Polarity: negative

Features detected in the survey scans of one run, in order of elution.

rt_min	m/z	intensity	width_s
1.59	247.841	2.4e1	5
1.59	892.194	2.0e1	5
1.59	162.985	1.9e1	5
1.59	184.871	1.3e1	5
1.59	693.030	1.2e1	6
1.59	179.881	1.0e1	6
1.59	808.949	7.1e0	5
1.61	1101.065	3.5e1	6
1.61	1152.995	2.0e1	3
1.61	183.016	1.9e1	10
1.61	1166.985	1.7e1	4
1.61	359.393	1.3e1	4
1.62	891.185	4.5e1	10
1.62	869.952	4.7e1	7
1.62	768.979	2.8e1	5
1.62	276.993	2.6e1	5
1.62	1141.031	1.7e1	7
1.62	1062.974	1.1e1	5
1.62	865.936	1.1e1	6
1.63	765.987	3.5e1	8
1.63	1127.015	2.3e1	5
1.63	1528.012	2.1e1	5
1.63	179.888	1.3e1	9
1.63	762.981	1.2e1	5
1.63	184.864	7.1e0	3
1.64	1102.069	4.1e1	6
1.64	1489.067	2.3e1	3
1.64	835.990	1.8e1	6
1.64	745.020	1.2e1	3
1.65	870.963	4.7e1	8
1.65	345.912	3.4e1	10
1.65	970.190	2.8e1	8
1.65	247.839	2.3e1	5
1.65	611.149	1.7e1	5
1.66	798.033	4.4e1	4
1.66	260.022	3.6e1	11
1.66	1098.081	3.4e1	9
1.66	359.776	3.2e1	9
1.66	1492.066	1.7e1	5
1.66	872.973	1.6e1	7
1.66	529.971	1.6e1	3
1.66	134.974	1.6e1	5
1.66	1212.023	1.2e1	4
1.67	359.233	4.4e1	10
1.67	661.064	3.8e1	13
1.67	1459.108	3.1e1	5
1.67	1529.028	2.7e1	7
1.67	163.989	2.6e1	6
1.67	359.621	2.3e1	10
1.67	600.041	2.0e1	4
1.67	1076.103	4.8e1	9
1.67	475.946	3.9e1	6
1.67	1527.007	3.1e1	4
1.67	610.931	7.8e0	3
1.67	1161.088	6.1e0	6
1.68	1093.134	3.9e1	7
1.68	320.972	2.8e1	5
1.68	1159.111	1.8e1	3
1.68	972.196	1.3e1	9
1.68	745.047	1.2e1	3
1.68	693.029	1.2e1	4
1.68	105.959	9.1e0	5
1.69	1138.018	4.2e1	7
1.69	1173.030	1.6e1	4
1.69	1513.063	1.2e1	4
1.69	521.083	1.1e1	5
1.69	1126.048	1.1e1	5
1.69	878.934	9.0e0	4
1.70	1115.053	4.2e1	4
1.70	162.990	1.9e1	7
1.70	134.979	1.9e1	5
1.70	117.024	1.6e1	8
1.70	359.911	1.0e1	3
1.71	276.995	2.3e1	6
1.71	1094.153	1.6e1	4
1.71	1182.942	1.4e1	6
1.71	1154.999	1.1e1	6
1.71	662.065	8.1e0	5
1.72	1152.025	3.2e1	5
1.72	359.228	3.0e1	6
1.72	778.971	1.7e1	5
1.72	164.970	1.6e1	6
1.72	101.027	1.5e1	12
1.73	511.996	3.3e1	4
1.73	851.923	2.6e1	3
1.73	330.985	1.2e1	6
1.73	773.987	4.0e1	2
1.73	428.960	3.6e1	5
1.73	509.907	2.2e1	7
1.73	814.952	9.1e0	4
1.73	490.911	6.1e0	4
1.74	345.917	3.3e1	5
1.74	529.956	2.9e1	4
1.74	520.084	2.4e1	5
1.74	168.893	2.4e1	5
1.74	247.843	2.2e1	4
1.74	222.904	1.1e1	3
1.74	484.916	8.1e0	3
1.75	266.892	3.6e1	10
1.75	250.851	1.0e1	4
